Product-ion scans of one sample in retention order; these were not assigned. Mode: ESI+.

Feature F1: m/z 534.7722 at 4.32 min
+ up to 10%: m/z 133.050	140.105	145.049	428.354	457.207	468.751	469.241	525.767	526.259	526.770	527.264
+++ over 40%: m/z 534.771

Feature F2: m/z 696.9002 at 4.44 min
++ 10 to 40%: m/z 693.293
+++ over 40%: m/z 89.061	133.084	393.215	481.256	525.286	695.301

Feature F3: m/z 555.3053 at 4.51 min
+ up to 10%: m/z 70.065	97.028	127.038	131.084	145.049	161.131	163.112	164.117	255.212	273.223	414.339	415.337	458.211	474.356	513.248	519.759	528.765	529.264	548.772	549.267
++ 10 to 40%: m/z 149.095	457.712	518.760	519.253
+++ over 40%: m/z 457.204	527.764	528.265

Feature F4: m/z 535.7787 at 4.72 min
+ up to 10%: m/z 120.080	430.370	457.210	457.703	526.774	527.260
+++ over 40%: m/z 535.779

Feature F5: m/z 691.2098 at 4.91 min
+ up to 10%: m/z 156.009	204.043	228.099	258.121	415.128
++ 10 to 40%: m/z 280.093	414.130
+++ over 40%: m/z 279.090	413.128

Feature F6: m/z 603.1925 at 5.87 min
+ up to 10%: m/z 124.085	146.091	179.032	223.092	239.124	264.103	264.136	294.075	313.088	434.150	498.128
++ 10 to 40%: m/z 120.079	160.073	238.121	296.091	310.108	312.084	417.151	433.141
+++ over 40%: m/z 222.090	416.149	432.143

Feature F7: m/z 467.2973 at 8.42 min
+ up to 10%: m/z 228.093	267.117
++ 10 to 40%: m/z 184.949	186.946	241.215	242.216
+++ over 40%: m/z 227.088	467.298

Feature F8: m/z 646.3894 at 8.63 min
++ 10 to 40%: m/z 309.278
+++ over 40%: m/z 646.393

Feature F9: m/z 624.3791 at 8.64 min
+ up to 10%: m/z 477.988	558.018	624.378
++ 10 to 40%: m/z 540.006
+++ over 40%: m/z 622.029

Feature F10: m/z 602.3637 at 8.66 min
+ up to 10%: m/z 109.100	121.101	310.284
++ 10 to 40%: m/z 309.278
+++ over 40%: m/z 602.363

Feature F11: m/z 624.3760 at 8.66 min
+ up to 10%: m/z 477.989	558.016
++ 10 to 40%: m/z 540.007
+++ over 40%: m/z 622.029

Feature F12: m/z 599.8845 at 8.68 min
++ 10 to 40%: m/z 121.101	310.281
+++ over 40%: m/z 309.276

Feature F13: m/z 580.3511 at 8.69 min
+ up to 10%: m/z 310.284
++ 10 to 40%: m/z 309.278
+++ over 40%: m/z 580.352

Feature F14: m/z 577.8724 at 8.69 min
++ 10 to 40%: m/z 310.284	575.498
+++ over 40%: m/z 309.279

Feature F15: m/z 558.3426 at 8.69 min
+ up to 10%: m/z 309.277	310.283	379.276
+++ over 40%: m/z 558.337

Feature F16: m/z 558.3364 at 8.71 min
+ up to 10%: m/z 144.073	310.278
++ 10 to 40%: m/z 309.275
+++ over 40%: m/z 558.338

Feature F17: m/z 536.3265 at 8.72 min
+ up to 10%: m/z 310.279
++ 10 to 40%: m/z 309.275
+++ over 40%: m/z 536.323

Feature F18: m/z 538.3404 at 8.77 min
+ up to 10%: m/z 310.285	536.329
++ 10 to 40%: m/z 309.277
+++ over 40%: m/z 538.339

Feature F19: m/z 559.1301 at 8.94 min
+ up to 10%: m/z 73.048	223.059	224.063	225.043	227.040	287.005	300.059	301.056	302.051	355.071	358.069
++ 10 to 40%: m/z 299.063	357.071
+++ over 40%: m/z 559.130

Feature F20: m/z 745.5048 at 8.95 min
+ up to 10%: m/z 185.075	307.280	308.298	599.513	600.498	605.539	743.457
++ 10 to 40%: m/z 148.997	601.516	603.534	604.536	745.506
+++ over 40%: m/z 184.072

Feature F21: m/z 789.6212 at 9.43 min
+ up to 10%: m/z 185.076	262.253	601.518	644.599	786.597
++ 10 to 40%: m/z 280.263	298.273	663.611	664.616
+++ over 40%: m/z 184.072	662.609

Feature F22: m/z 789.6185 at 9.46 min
+ up to 10%: m/z 262.254	280.260	644.597	645.605	786.595
++ 10 to 40%: m/z 185.075	298.271	664.615
+++ over 40%: m/z 184.073	662.609	663.613

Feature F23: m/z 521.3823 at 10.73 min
++ 10 to 40%: m/z 299.221
+++ over 40%: m/z 521.376

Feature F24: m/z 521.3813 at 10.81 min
++ 10 to 40%: m/z 271.191	381.329	411.358
+++ over 40%: m/z 521.384

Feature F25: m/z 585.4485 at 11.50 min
+ up to 10%: m/z 529.382
+++ over 40%: m/z 585.449

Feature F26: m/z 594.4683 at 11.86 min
+ up to 10%: m/z 109.098	119.083	133.097	135.116	145.101	157.097	161.131	169.100	171.114	187.155	209.131	312.316	576.458	594.465
++ 10 to 40%: m/z 121.101	179.162	309.325	311.313	327.337	328.341
+++ over 40%: m/z 178.158	310.311

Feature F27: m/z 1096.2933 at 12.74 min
+ up to 10%: m/z 310.283
++ 10 to 40%: m/z 309.282
+++ over 40%: m/z 1096.294

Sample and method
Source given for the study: food metagenome
Acquired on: maXis
Run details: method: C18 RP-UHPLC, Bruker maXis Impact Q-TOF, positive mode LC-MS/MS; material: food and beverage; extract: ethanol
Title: Global Foodomics dataset 3500
